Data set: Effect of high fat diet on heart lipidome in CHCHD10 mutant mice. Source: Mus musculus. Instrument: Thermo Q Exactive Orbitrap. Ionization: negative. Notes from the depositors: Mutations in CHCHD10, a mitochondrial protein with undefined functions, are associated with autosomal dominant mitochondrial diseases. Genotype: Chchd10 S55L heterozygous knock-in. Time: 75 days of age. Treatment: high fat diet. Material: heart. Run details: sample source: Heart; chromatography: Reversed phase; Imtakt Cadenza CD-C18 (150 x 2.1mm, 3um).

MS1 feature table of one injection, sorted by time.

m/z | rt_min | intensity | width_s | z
673.2840 | 6.53 | 8.8e4 | 11 | -
757.2879 | 6.53 | 5.3e4 | 7 | -
608.3574 | 6.53 | 5.1e4 | 16 | -
563.2721 | 6.55 | 2.9e5 | 8 | 1
614.2688 | 6.55 | 1.4e5 | 18 | 1
504.3100 | 6.55 | 9.2e4 | 5 | -
1054.6093 | 6.55 | 7.2e4 | 6 | -
611.2840 | 6.55 | 7.0e4 | 11 | -
676.2394 | 6.55 | 5.1e4 | 5 | -
979.5786 | 6.55 | 4.9e4 | 6 | -
632.2855 | 6.55 | 4.8e4 | 6 | -
690.0046 | 6.55 | 4.4e4 | 16 | -
1107.6483 | 6.57 | 1.7e5 | 7 | 1
576.2716 | 6.57 | 1.1e5 | 9 | -
598.2522 | 6.57 | 8.6e4 | 7 | -
683.3421 | 6.57 | 8.4e4 | 13 | -
536.2526 | 6.57 | 6.9e4 | 8 | -
1085.6652 | 6.59 | 1.3e5 | 7 | 1
1100.6025 | 6.59 | 9.8e4 | 6 | 1
464.3141 | 6.59 | 7.0e4 | 8 | -
715.3672 | 6.59 | 5.2e4 | 7 | -
660.3117 | 6.59 | 4.5e4 | 6 | -
698.2394 | 6.61 | 1.2e5 | 8 | 1
592.3245 | 6.61 | 1.0e5 | 8 | 1
562.2551 | 6.61 | 7.8e4 | 12 | -
797.2657 | 6.61 | 7.8e4 | 8 | -
787.2670 | 6.61 | 6.1e4 | 7 | -
819.2560 | 6.61 | 5.8e4 | 6 | -
248.9217 | 6.61 | 5.7e4 | 26 | -
608.2524 | 6.61 | 5.6e4 | 14 | -
700.2726 | 6.61 | 5.4e4 | 6 | -
766.2270 | 6.61 | 5.2e4 | 5 | -
390.8707 | 6.61 | 5.1e4 | 14 | -
697.3572 | 6.63 | 4.4e5 | 11 | 1
684.2989 | 6.63 | 3.1e5 | 9 | 1
735.2960 | 6.63 | 2.6e5 | 9 | 1
719.2795 | 6.63 | 1.5e5 | 8 | 1
1199.6488 | 6.63 | 1.4e5 | 6 | 1
751.2693 | 6.63 | 1.1e5 | 12 | -
729.2794 | 6.63 | 9.9e4 | 9 | 1
752.2857 | 6.63 | 8.2e4 | 8 | -
1221.6303 | 6.63 | 6.3e4 | 7 | -
299.9193 | 6.63 | 4.3e4 | 29 | -
695.4287 | 6.65 | 1.5e5 | 7 | 1
680.4148 | 6.65 | 1.3e5 | 9 | 1
645.3355 | 6.65 | 1.1e5 | 11 | 1
657.2793 | 6.65 | 1.0e5 | 9 | 1
758.4225 | 6.65 | 7.0e4 | 7 | -
757.4153 | 6.65 | 6.0e4 | 14 | -
595.3195 | 6.67 | 4.4e5 | 11 | 1
511.3045 | 6.67 | 1.2e5 | 8 | 1
803.2834 | 6.67 | 7.3e4 | 8 | -
1124.6293 | 6.67 | 5.0e4 | 6 | -
681.2972 | 6.69 | 2.2e5 | 7 | 1
671.2681 | 6.69 | 1.2e5 | 7 | 1
644.2596 | 6.69 | 4.5e4 | 7 | -
1095.5933 | 6.71 | 1.3e5 | 8 | 1
281.2487 | 6.71 | 4.4e4 | 11 | -
578.3467 | 6.71 | 4.3e4 | 7 | -
527.2818 | 6.73 | 1.6e5 | 37 | -
544.2723 | 6.73 | 1.6e5 | 37 | 1
609.2780 | 6.73 | 5.5e4 | 9 | 1
595.2696 | 6.73 | 5.5e4 | 37 | 1
550.3520 | 6.75 | 8.0e4 | 8 | 1
475.2464 | 6.75 | 7.6e4 | 8 | 1
526.3519 | 6.77 | 3.4e5 | 8 | 1
504.3103 | 6.77 | 1.1e5 | 10 | 1
548.3029 | 6.77 | 6.3e4 | 10 | 1
594.3411 | 6.77 | 5.4e4 | 10 | -
458.2566 | 6.77 | 4.6e4 | 8 | -
554.3470 | 6.79 | 5.8e5 | 10 | 1
249.9783 | 6.79 | 1.7e5 | 13 | -
235.9262 | 6.79 | 1.2e5 | 13 | -
689.3237 | 6.79 | 8.5e4 | 8 | 1
725.3894 | 6.85 | 1.3e5 | 10 | 1
620.3583 | 6.85 | 4.4e4 | 11 | 1
556.2435 | 6.89 | 6.6e4 | 8 | 1
640.2468 | 6.89 | 5.9e4 | 8 | 1
494.2426 | 6.89 | 5.8e4 | 8 | 1
511.3045 | 6.91 | 5.6e5 | 8 | 1
504.2716 | 6.91 | 4.8e5 | 8 | 1
694.4312 | 6.91 | 3.8e5 | 11 | 1
521.2618 | 6.91 | 1.9e5 | 8 | 1
552.3679 | 6.91 | 1.5e5 | 10 | 1
572.2591 | 6.91 | 1.5e5 | 8 | 1
534.2613 | 6.91 | 7.9e4 | 10 | 1
579.2925 | 6.91 | 5.3e4 | 8 | 1
520.2452 | 6.91 | 5.1e4 | 7 | -
762.4196 | 6.91 | 5.0e4 | 10 | 1
508.3048 | 6.93 | 1.2e5 | 8 | 1
589.2514 | 6.93 | 7.5e4 | 11 | 1
566.2423 | 6.93 | 6.0e4 | 8 | 1
692.4156 | 6.93 | 5.6e4 | 10 | 1
283.2645 | 6.99 | 1.3e5 | 10 | 1
472.3648 | 6.99 | 7.1e4 | 10 | 1
647.3511 | 7.01 | 2.5e5 | 11 | 1
574.3174 | 7.01 | 7.3e4 | 10 | 1
466.2943 | 7.05 | 2.6e5 | 8 | 1
547.2781 | 7.05 | 8.7e4 | 10 | 1
530.2870 | 7.07 | 2.3e5 | 10 | 1
